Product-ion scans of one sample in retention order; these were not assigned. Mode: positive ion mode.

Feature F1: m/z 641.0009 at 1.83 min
MZ:641.006 | abundance:100
MZ:602.027 | abundance:21
MZ:393.967 | abundance:13
MZ:622.051 | abundance:12
MZ:538.024 | abundance:12
MZ:562.020 | abundance:11
MZ:179.041 | abundance:11
MZ:472.242 | abundance:10
MZ:603.021 | abundance:10
MZ:268.939 | abundance:10

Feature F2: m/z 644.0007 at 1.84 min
MZ:640.998 | abundance:100
MZ:641.992 | abundance:23
MZ:602.027 | abundance:19
MZ:551.949 | abundance:16
MZ:641.512 | abundance:16
MZ:373.962 | abundance:12
MZ:601.985 | abundance:10
MZ:540.004 | abundance:7
MZ:362.992 | abundance:7
MZ:204.091 | abundance:7

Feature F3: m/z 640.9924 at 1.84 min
MZ:641.000 | abundance:100
MZ:602.023 | abundance:45
MZ:603.025 | abundance:14
MZ:409.881 | abundance:11
MZ:496.550 | abundance:11
MZ:353.959 | abundance:11
MZ:543.565 | abundance:11
MZ:612.112 | abundance:11
MZ:257.967 | abundance:10
MZ:332.149 | abundance:10

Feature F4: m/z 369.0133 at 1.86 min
MZ:357.223 | abundance:100
MZ:340.004 | abundance:98
MZ:339.220 | abundance:69
MZ:196.063 | abundance:63
MZ:350.016 | abundance:63
MZ:96.048 | abundance:56
MZ:217.184 | abundance:56
MZ:352.108 | abundance:56
MZ:358.012 | abundance:56
MZ:359.949 | abundance:56

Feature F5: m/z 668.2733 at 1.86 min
MZ:622.031 | abundance:100
MZ:668.277 | abundance:28
MZ:623.021 | abundance:20
MZ:564.948 | abundance:14
MZ:552.047 | abundance:13
MZ:245.939 | abundance:13
MZ:319.143 | abundance:12
MZ:580.188 | abundance:12
MZ:338.797 | abundance:11
MZ:308.911 | abundance:11

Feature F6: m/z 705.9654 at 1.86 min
MZ:644.013 | abundance:100
MZ:645.017 | abundance:21
MZ:646.026 | abundance:16
MZ:643.957 | abundance:14
MZ:565.151 | abundance:10
MZ:229.918 | abundance:8
MZ:484.891 | abundance:8
MZ:522.869 | abundance:8
MZ:212.910 | abundance:8
MZ:593.753 | abundance:8

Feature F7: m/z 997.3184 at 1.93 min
MZ:247.080 | abundance:100
MZ:109.031 | abundance:24
MZ:187.059 | abundance:17
MZ:127.043 | abundance:14
MZ:248.066 | abundance:11
MZ:306.138 | abundance:11
MZ:248.083 | abundance:11
MZ:378.892 | abundance:10
MZ:389.874 | abundance:9
MZ:892.197 | abundance:8

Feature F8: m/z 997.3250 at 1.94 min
MZ:247.082 | abundance:100
MZ:493.151 | abundance:15
MZ:622.023 | abundance:14
MZ:283.077 | abundance:11
MZ:109.036 | abundance:10
MZ:655.200 | abundance:8
MZ:187.073 | abundance:8
MZ:476.150 | abundance:7
MZ:248.087 | abundance:6
MZ:409.134 | abundance:6

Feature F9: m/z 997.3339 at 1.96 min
MZ:247.080 | abundance:100
MZ:187.061 | abundance:23
MZ:493.154 | abundance:14
MZ:622.021 | abundance:12
MZ:127.043 | abundance:11
MZ:478.486 | abundance:10
MZ:248.085 | abundance:10
MZ:169.053 | abundance:9
MZ:109.032 | abundance:8
MZ:656.229 | abundance:8

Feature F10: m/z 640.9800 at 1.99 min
MZ:602.025 | abundance:100
MZ:228.000 | abundance:19
MZ:336.953 | abundance:19
MZ:415.341 | abundance:17
MZ:623.031 | abundance:17
MZ:603.034 | abundance:16
MZ:379.028 | abundance:14
MZ:296.100 | abundance:13
MZ:592.177 | abundance:13
MZ:622.044 | abundance:13

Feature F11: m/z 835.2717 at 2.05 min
MZ:247.083 | abundance:100
MZ:478.412 | abundance:16
MZ:127.043 | abundance:15
MZ:109.031 | abundance:14
MZ:366.139 | abundance:12
MZ:648.595 | abundance:12
MZ:138.051 | abundance:12
MZ:719.697 | abundance:11
MZ:460.074 | abundance:11
MZ:467.372 | abundance:10

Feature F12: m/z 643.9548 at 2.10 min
MZ:602.019 | abundance:100
MZ:641.002 | abundance:86
MZ:641.510 | abundance:67
MZ:562.009 | abundance:34
MZ:518.017 | abundance:31
MZ:324.670 | abundance:29
MZ:637.964 | abundance:28
MZ:404.484 | abundance:26
MZ:171.084 | abundance:26
MZ:329.957 | abundance:26

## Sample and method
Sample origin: Homo sapiens
Mass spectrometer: impact
This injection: method: C18 reverse phase, ESI positive, Maxis Impact HD; material: feces; clinical group: healthy; time: day 12; extract: ethanol-water (9:1)
Dataset: Malawi Legume Study
